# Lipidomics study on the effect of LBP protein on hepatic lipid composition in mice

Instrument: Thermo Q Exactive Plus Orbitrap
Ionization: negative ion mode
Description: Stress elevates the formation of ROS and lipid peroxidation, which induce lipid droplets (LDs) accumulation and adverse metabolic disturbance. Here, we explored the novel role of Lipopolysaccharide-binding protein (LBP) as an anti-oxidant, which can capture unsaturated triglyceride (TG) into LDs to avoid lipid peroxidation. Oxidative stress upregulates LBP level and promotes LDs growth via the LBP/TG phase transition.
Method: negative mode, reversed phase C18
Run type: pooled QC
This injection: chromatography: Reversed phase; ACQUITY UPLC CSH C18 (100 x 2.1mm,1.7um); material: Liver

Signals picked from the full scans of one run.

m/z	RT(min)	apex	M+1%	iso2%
213.9150	10.91	4.3e5	-	-
876.5942	10.91	3.3e5	54	-
1605.2314	10.91	2.7e5	90	-
214.1658	10.91	2.1e5	-	-
886.5554	10.91	1.9e5	-	-
213.9215	10.91	1.8e5	-	-
845.6299	10.91	1.7e5	-	-
674.5734	10.91	1.1e5	-	-
296.4347	10.91	9.3e4	-	-
997.6967	10.93	3.5e5	101	-
861.6716	10.93	1.5e5	-	-
894.4979	10.93	1.2e5	-	-
991.6366	10.93	1.1e5	-	-
895.5011	10.93	1.1e5	-	-
1556.1598	10.93	1.1e5	-	-
687.4695	10.95	2.8e5	52	-
769.6234	10.95	1.1e5	-	-
641.4650	10.95	8.8e4	-	-
207.4114	10.95	8.0e4	-	-
722.5504	10.97	4.0e5	50	-
926.6111	10.97	3.9e5	50	-
897.6328	10.97	2.7e5	-	-
876.6274	10.97	2.3e5	-	-
873.6703	10.97	1.4e5	-	-
740.6058	11.00	8.1e5	40	-
760.5638	11.00	2.7e5	-	-
295.2277	11.00	1.5e5	-	-
572.4830	11.00	1.4e5	-	-
747.5189	11.00	1.3e5	-	-
738.5429	11.00	1.1e5	-	-
627.4774	11.02	1.3e6	43	32
888.6169	11.02	1.0e6	118	-
714.5087	11.02	6.9e5	43	-
691.4260	11.02	6.5e5	65	-
868.6485	11.02	4.0e5	69	-
480.3092	11.02	2.5e5	-	-
642.5667	11.02	2.1e5	-	-
769.3791	11.02	1.8e5	-	-
568.5326	11.02	1.7e5	-	-
592.3655	11.04	1.0e6	34	-
1207.7171	11.04	9.0e5	74	42
1139.0698	11.04	8.2e5	-	-
724.5197	11.04	7.8e5	46	-
708.6143	11.04	6.8e5	37	-
823.5891	11.04	5.9e5	48	-
301.2229	11.04	4.3e5	-	-
740.5225	11.04	4.1e5	-	-
715.5786	11.04	4.1e5	-	-
221.1543	11.04	2.7e5	-	-
987.1734	11.04	1.9e5	-	-
748.5271	11.04	1.9e5	-	-
644.4621	11.04	1.9e5	-	-
843.6339	11.04	1.5e5	-	-
387.1144	11.04	1.4e5	-	-
452.2784	11.04	1.3e5	-	-
248.9608	11.04	1.2e5	-	-
344.1354	11.04	8.3e4	-	-
678.5301	11.06	1.2e6	46	-
709.4582	11.06	1.1e6	53	-
738.5095	11.06	9.6e5	49	-
884.6382	11.06	8.4e5	50	-
890.6281	11.06	7.6e5	65	-
649.5531	11.06	6.5e5	63	-
855.5968	11.06	6.4e5	-	-
790.5766	11.06	4.8e5	46	-
788.5237	11.06	3.7e5	65	-
722.5135	11.06	3.7e5	55	-
844.5467	11.06	2.8e5	-	-
635.5414	11.06	2.7e5	-	-
652.5542	11.06	2.7e5	-	-
829.5770	11.06	1.7e5	-	-
844.6073	11.06	1.5e5	-	-
1233.7337	11.06	1.5e5	99	-
299.9189	11.06	1.4e5	-	-
243.1963	11.06	1.3e5	-	-
225.1128	11.06	1.2e5	-	-
291.0407	11.06	1.1e5	-	-
223.0972	11.06	1.0e5	-	-
786.5290	11.08	4.2e5	-	-
654.5676	11.08	2.6e5	-	-
999.6813	11.08	2.0e5	-	-
1151.7340	11.08	1.9e5	-	-
605.3738	11.08	1.6e5	-	-
858.5261	11.08	1.3e5	-	-
232.9313	11.08	1.1e5	-	-
249.9779	11.11	1.0e6	-	-
901.6268	11.11	9.3e5	141	-
808.4428	11.11	9.0e5	58	-
810.6167	11.11	7.0e5	74	-
592.8656	11.11	6.7e5	-	-
235.9258	11.11	6.6e5	-	-
688.5889	11.11	6.5e5	-	-
812.5817	11.11	5.4e5	52	-
1211.3875	11.11	3.8e5	92	-
266.1512	11.11	2.1e5	-	-
500.2778	11.11	1.1e5	-	-
315.2536	11.11	7.9e4	-	-
208.0645	11.13	1.2e6	11	-
782.5704	11.13	9.9e5	49	-
767.6043	11.13	9.5e5	42	-
1336.0352	11.13	1.9e5	90	-
741.5275	11.13	1.9e5	-	-
311.2015	11.13	1.4e5	-	-
367.9062	11.13	1.3e5	-	-
328.2362	11.13	9.7e4	-	-
825.6038	11.15	8.4e5	70	-
760.5651	11.15	2.3e5	-	-
285.2070	11.15	1.2e5	-	-
717.4413	11.17	1.1e6	53	15
826.6445	11.17	9.8e5	49	18
816.6130	11.17	5.9e5	-	-
874.5146	11.17	1.7e5	-	-
794.3996	11.17	1.2e5	-	-
1211.7506	11.19	5.8e5	76	37
880.5292	11.19	5.7e5	48	-
838.5586	11.19	4.5e5	54	19
1491.1231	11.19	3.6e5	-	-
1310.1005	11.19	3.2e5	75	-
844.4797	11.19	3.1e5	-	-
1337.1188	11.19	2.9e5	-	-
691.4251	11.19	2.9e5	-	-
281.2484	11.19	2.7e5	-	-
491.3595	11.19	1.8e5	-	-
948.5184	11.19	1.7e5	-	-
829.5289	11.19	1.6e5	-	-
1513.1038	11.19	1.6e5	-	-
828.5172	11.19	1.3e5	-	-
759.5668	11.19	1.2e5	-	-
795.3958	11.19	1.1e5	-	-
793.3973	11.19	1.1e5	-	-
223.1336	11.19	1.1e5	-	-
540.3304	11.19	8.4e4	-	-
817.6121	11.22	8.5e5	55	18
714.5446	11.22	7.0e5	44	-
629.5297	11.22	6.4e5	-	-
1500.1828	11.22	4.1e5	101	-
868.6091	11.22	4.1e5	51	-
590.5523	11.22	2.2e5	-	-
704.5457	11.22	2.0e5	-	-
731.5286	11.22	1.8e5	-	-
888.5737	11.22	1.7e5	-	-
832.6589	11.22	1.6e5	-	-
918.6606	11.22	1.5e5	57	-
754.6203	11.22	1.1e5	-	-
837.5437	11.22	1.1e5	-	-
1236.7530	11.22	9.8e4	91	-
221.1178	11.22	9.5e4	-	-
572.4824	11.22	8.1e4	-	-
679.5633	11.24	1.2e6	-	-
805.6444	11.24	1.1e6	46	13
862.5590	11.24	9.9e5	48	19
779.5797	11.24	9.1e5	25	-
1173.2915	11.24	6.6e5	98	103
703.5079	11.24	4.5e5	52	36
223.0279	11.24	3.9e5	-	-
698.5497	11.24	2.8e5	-	-
930.5459	11.24	2.4e5	46	-
616.5681	11.24	1.8e5	33	-
301.2179	11.24	1.6e5	-	-
788.5472	11.24	1.0e5	-	-
809.5890	11.24	1.0e5	-	-
267.1437	11.24	9.1e4	-	-
731.5644	11.24	7.9e4	-	-
906.6353	11.26	1.4e6	56	26
892.6441	11.26	8.6e5	63	18
757.5443	11.26	3.9e5	45	-
239.0595	11.26	2.8e5	-	-
313.0783	11.26	2.1e5	-	-
807.5968	11.26	1.2e5	-	-
713.5369	11.26	1.2e5	-	-
868.6494	11.28	2.4e5	-	-
1551.8952	11.28	1.5e5	-	-
658.4977	11.28	1.2e5	-	-
667.5158	11.28	1.1e5	-	-
842.6290	11.31	1.2e6	-	-
1127.7325	11.31	7.4e5	65	28
869.6488	11.31	5.9e5	48	-
1002.7116	11.31	1.9e5	74	-
845.6293	11.31	1.4e5	-	-
705.5792	11.33	1.4e6	48	12
911.6485	11.33	1.1e6	57	16
680.5621	11.33	8.1e5	37	-
820.6064	11.33	6.2e5	-	-
1034.7382	11.33	4.9e5	60	-
920.6439	11.33	3.2e5	64	-
979.6365	11.33	2.3e5	52	-
783.6365	11.33	2.1e5	46	-
210.9150	11.33	1.8e5	-	-
943.6533	11.33	1.2e5	-	-
211.1659	11.33	9.6e4	-	-
835.6289	11.33	9.5e4	-	-
1466.9111	11.33	9.0e4	-	-
925.6640	11.33	8.9e4	-	-
658.5441	11.33	8.7e4	-	-
857.6755	11.35	1.1e6	46	17
756.5778	11.35	7.5e5	37	13
826.6419	11.35	5.9e5	48	9
976.6955	11.35	5.0e5	63	21
642.5836	11.35	3.7e5	43	-
727.5997	11.35	2.6e5	51	-
736.5650	11.35	1.4e5	-	-
733.5437	11.38	7.5e5	48	14
757.6229	11.38	2.4e5	45	-
953.6199	11.38	2.3e5	45	-
1008.7219	11.38	1.6e5	-	-
917.6589	11.38	1.2e5	-	-
896.5768	11.38	8.7e4	-	-
885.6338	11.40	9.7e5	43	17
866.6276	11.40	5.3e5	58	-
1263.8312	11.40	4.4e5	65	31
884.6394	11.40	4.0e5	-	-
669.5124	11.40	2.8e5	45	-
761.5951	11.40	2.0e5	54	-
766.5749	11.40	2.0e5	43	-
732.5507	11.40	1.8e5	-	-
807.6154	11.40	1.5e5	-	-
204.4111	11.40	1.4e5	-	-
1279.8258	11.40	1.3e5	-	-
846.6234	11.42	1.4e6	50	16
481.4262	11.42	3.2e5	35	-
200.6439	11.42	1.4e5	-	-
914.6087	11.42	1.0e5	-	-
846.5637	11.44	9.0e5	44	16
870.5637	11.44	7.3e5	54	-
910.6564	11.44	5.5e5	-	-
1219.8047	11.44	4.1e5	85	40
808.5857	11.44	3.9e5	52	-
801.6411	11.44	2.1e5	-	-
938.5523	11.44	1.5e5	53	-
740.5601	11.44	1.1e5	74	-
680.5433	11.47	1.3e6	37	-
726.5354	11.47	1.1e6	52	-
624.5580	11.47	9.7e5	41	-
609.5582	11.47	8.4e5	-	-
1161.7350	11.47	4.2e5	-	-
869.6788	11.47	3.5e5	56	-
914.5528	11.47	2.0e5	57	-
566.5519	11.47	1.9e5	-	-
860.6004	11.47	1.7e5	63	-
787.6097	11.47	1.5e5	-	-
641.5483	11.47	1.5e5	-	-
830.6402	11.47	1.3e5	-	-
599.5287	11.47	1.3e5	-	-
873.6752	11.47	1.2e5	73	-
1163.7408	11.47	8.9e4	-	-
752.5603	11.49	8.0e5	51	-
652.5724	11.49	1.3e5	-	-
1193.7898	11.51	4.4e5	75	31
888.6791	11.54	1.7e5	-	-
847.6659	11.54	1.3e5	-	-
759.5767	11.54	1.1e5	-	-
708.6153	11.56	9.2e5	53	12
698.5867	11.56	4.5e5	67	34
1178.7790	11.56	3.9e5	66	30
894.6604	11.56	3.5e5	58	13
725.6064	11.56	1.7e5	-	-
774.5824	11.56	8.8e4	-	-
757.5442	11.59	1.1e6	-	-
818.6275	11.59	6.1e5	56	14
703.5080	11.59	6.1e5	47	39
682.5998	11.59	4.4e5	46	-
756.5442	11.59	2.4e5	-	-
862.6634	11.59	2.4e5	-	-
730.5268	11.59	2.1e5	-	-
1103.7333	11.59	1.9e5	76	34
248.9605	11.59	1.8e5	-	-
672.5711	11.59	1.8e5	-	-
713.5362	11.59	1.6e5	-	-
783.5595	11.59	1.4e5	-	-
316.9476	11.59	1.2e5	-	-
729.5238	11.59	1.2e5	-	-
767.4578	11.59	1.1e5	-	-
868.6444	11.61	1.5e6	51	15
656.5845	11.61	7.2e5	43	-
695.5279	11.61	5.3e5	40	-
646.5552	11.61	2.5e5	52	39
1162.7391	11.61	2.5e5	-	-
802.6395	11.61	1.8e5	39	-
673.5741	11.61	1.8e5	56	21
712.5656	11.61	1.6e5	-	-
936.6297	11.61	1.4e5	51	-
638.5745	11.61	1.3e5	43	-
694.5299	11.61	1.2e5	-	-
960.6719	11.61	1.0e5	56	-
724.5710	11.61	9.5e4	-	-
640.5449	11.63	7.2e5	-	-
1209.7314	11.63	4.6e5	69	-
872.5791	11.63	3.4e5	47	16
1152.7633	11.63	2.9e5	61	32
848.5805	11.63	2.6e5	-	-
820.5874	11.63	2.3e5	56	-
828.5733	11.63	2.1e5	-	-
718.5638	11.63	2.0e5	-	-
668.5659	11.63	1.3e5	-	-
940.5666	11.63	1.1e5	63	-
692.5451	11.66	1.1e6	48	-
738.5366	11.66	9.2e5	50	-
663.5698	11.66	4.3e5	-	-
714.6046	11.66	2.4e5	-	-
578.5520	11.66	2.4e5	-	-
705.5251	11.66	2.0e5	-	-
732.5497	11.66	1.6e5	-	-
665.5951	11.66	1.5e5	-	-
1277.7181	11.66	1.1e5	90	-
872.6389	11.66	9.6e4	54	-
658.4790	11.66	9.2e4	-	-
1213.7663	11.68	4.9e5	67	29
721.5432	11.68	2.2e5	44	-
760.5634	11.68	2.2e5	-	-
934.6556	11.68	2.0e5	60	-
920.6760	11.68	1.7e5	62	-
770.5321	11.68	1.2e5	-	-
702.5449	11.70	1.4e6	41	-
796.5866	11.73	1.5e6	49	16
840.6575	11.73	1.1e6	54	16
758.5711	11.73	9.4e5	-	-
708.6153	11.73	7.5e5	48	11
830.6303	11.73	2.7e5	-	-
940.6711	11.73	1.8e5	57	-
776.6030	11.73	1.8e5	43	-
725.6062	11.73	1.7e5	-	-
654.5663	11.73	1.5e5	49	-
908.6455	11.73	1.3e5	-	-
864.5783	11.73	1.1e5	-	-
1235.7472	11.73	1.0e5	-	-
822.6023	11.75	1.3e6	57	16
693.5793	11.75	1.1e6	44	-
790.5697	11.75	6.4e5	-	-
862.6502	11.75	4.6e5	49	40
698.5906	11.75	3.7e5	-	-
871.6620	11.75	1.1e5	-	-
864.5338	11.75	9.9e4	-	-
716.6054	11.75	9.1e4	-	-
890.5929	11.75	8.2e4	-	-
846.5643	11.77	9.6e5	58	-
744.5792	11.77	5.9e5	-	-
796.5477	11.77	3.9e5	50	-
1079.7318	11.77	3.4e5	76	27
914.5521	11.77	2.5e5	-	-
882.6286	11.77	2.4e5	48	-
808.5858	11.77	1.7e5	-	-
838.6360	11.77	1.0e5	-	-
846.6690	11.80	1.2e6	-	-
844.6428	11.80	6.2e5	53	-
718.5611	11.80	2.7e5	44	-
819.6606	11.80	2.2e5	-	-
721.5777	11.80	1.2e5	-	-
993.6500	11.82	3.9e5	-	-
704.5586	11.84	2.8e5	51	-
941.6397	11.84	1.9e5	-	-
1044.6103	11.84	1.6e5	-	-
214.6695	11.87	1.5e6	-	-
214.4254	11.87	1.2e6	16	-
657.5125	11.87	9.8e5	40	-
847.6474	11.87	9.2e5	49	36
214.6762	11.87	6.5e5	-	-
858.8040	11.87	3.5e5	-	-
858.1278	11.87	3.4e5	-	-
1738.3414	11.87	3.4e5	-	-
874.6667	11.87	2.9e5	61	-
987.6316	11.87	2.1e5	65	-
216.9967	11.87	1.8e5	-	-
971.6571	11.87	1.6e5	-	-
215.1715	11.87	1.1e5	-	-
896.6821	11.87	8.6e4	-	-
726.6260	11.91	1.4e6	42	-
723.5931	11.91	2.3e5	-	-
944.7047	11.91	1.8e5	-	-
1713.3256	11.91	1.6e5	-	-
211.1328	11.91	1.4e5	-	-
750.5797	11.91	1.3e5	-	-
207.0658	11.91	8.4e4	-	-
730.5758	11.94	1.5e6	47	12
208.1657	11.94	9.3e5	-	-
863.6856	11.94	9.1e5	56	-
207.9213	11.94	8.5e5	15	-
208.1720	11.94	4.1e5	-	-
732.5469	11.94	4.0e5	-	-
301.2193	11.94	3.6e5	-	-
582.5107	11.94	3.5e5	43	-
936.6704	11.94	2.8e5	55	-
495.4412	11.94	2.5e5	-	-
706.5993	11.94	2.4e5	-	-
999.7125	11.94	1.8e5	80	-
801.6261	11.94	1.7e5	-	-
832.7823	11.94	1.7e5	-	-
680.5108	11.94	1.3e5	-	-
283.1914	11.94	1.3e5	-	-
1686.3064	11.94	1.1e5	-	-
682.5315	11.96	1.3e6	-	-
821.6322	11.96	6.7e5	50	34
806.6067	11.96	5.6e5	70	-
700.6094	11.96	5.6e5	49	43
791.5433	11.96	4.1e5	-	-
693.4406	11.96	2.8e5	58	-
629.4917	11.96	2.4e5	-	-
679.5082	11.96	1.7e5	-	-
341.2696	11.96	1.3e5	-	-
870.6677	11.98	9.6e5	51	-
1248.3102	11.98	7.5e5	95	60
